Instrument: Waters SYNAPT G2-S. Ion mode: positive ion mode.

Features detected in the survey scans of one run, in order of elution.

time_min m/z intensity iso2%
0.49 253.008 5.6e2 -
0.49 214.956 5.2e2 -
0.49 194.118 5.1e2 -
0.49 254.956 5.0e2 -
0.49 230.006 4.6e2 -
0.49 280.977 4.6e2 -
0.49 267.012 4.4e2 -
0.49 276.047 4.2e2 -
0.51 133.035 1.5e3 -
0.51 120.954 1.4e3 -
0.51 169.907 7.4e2 -
0.51 296.955 6.7e2 -
0.51 143.020 5.3e2 -
0.51 194.953 5.2e2 -
0.51 196.980 5.0e2 -
0.51 164.942 4.1e2 -
0.51 334.949 4.1e2 -
0.51 251.017 4.0e2 -
0.53 198.989 1.0e3 -
0.53 180.998 9.3e2 -
0.53 246.950 5.6e2 -
0.53 231.016 5.5e2 -
0.53 181.988 4.8e2 -
0.53 311.937 4.7e2 -
0.55 259.025 8.5e2 -
0.55 187.978 7.4e2 -
0.55 147.976 6.8e2 -
0.55 177.992 6.2e2 -
0.55 104.009 6.2e2 -
0.55 270.991 5.7e2 -
0.55 181.979 5.6e2 -
0.55 240.024 5.3e2 -
0.55 145.967 5.1e2 -
0.55 255.970 4.4e2 -
0.56 244.950 5.7e3 -
0.56 112.991 2.2e3 -
0.56 138.040 1.2e3 -
0.56 210.064 1.0e3 -
0.56 266.926 5.9e2 -
0.56 207.988 5.2e2 -
0.56 277.022 5.1e2 -
0.56 133.007 4.5e2 -
0.58 156.043 1.9e3 -
0.58 145.008 1.1e3 -
0.58 100.991 6.9e2 -
0.58 312.932 5.6e2 -
0.58 189.061 5.4e2 -
0.58 243.957 5.2e2 -
0.58 250.951 5.0e2 -
0.58 171.063 5.0e2 -
0.58 261.005 4.9e2 -
0.58 191.935 4.8e2 -
0.58 209.982 4.6e2 -
0.58 219.056 4.5e2 -
0.58 275.959 4.4e2 -
0.58 155.973 4.3e2 -
0.60 169.990 1.1e3 -
0.60 193.997 7.0e2 -
0.60 121.972 4.6e2 -
0.60 312.921 4.5e2 -
0.60 115.956 4.3e2 -
0.60 245.034 4.2e2 -
0.60 150.970 4.1e2 -
0.61 214.999 1.7e3 -
0.61 116.025 8.6e2 -
0.61 229.056 7.7e2 -
0.61 239.959 6.8e2 -
0.61 250.961 5.0e2 -
0.61 194.978 4.4e2 -
0.63 135.023 1.3e3 -
0.63 246.953 6.8e2 -
0.63 242.956 6.4e2 -
0.63 232.969 5.6e2 -
0.63 164.940 4.2e2 -
0.63 172.095 4.2e2 -
0.65 143.970 7.2e2 -
0.65 255.012 5.3e2 -
0.65 286.984 5.2e2 -
0.65 328.902 4.9e2 -
0.65 137.988 4.7e2 -
0.65 332.948 4.5e2 -
0.67 191.938 6.0e2 -
0.67 148.974 5.9e2 -
0.67 144.979 5.9e2 -
0.67 156.052 4.2e2 -
0.67 348.928 4.1e2 -
0.67 231.001 4.1e2 -
0.67 137.964 4.1e2 -
0.68 140.953 7.7e2 -
0.68 134.994 6.7e2 -
0.68 136.972 5.1e2 -
0.68 247.007 4.6e2 -
0.71 192.979 4.2e3 -
0.71 166.959 1.7e3 -
0.71 190.934 8.1e2 -
0.71 181.988 6.8e2 -
0.71 191.022 5.3e2 -
0.71 162.982 5.2e2 -
0.71 282.899 5.1e2 -
0.71 150.990 4.8e2 -
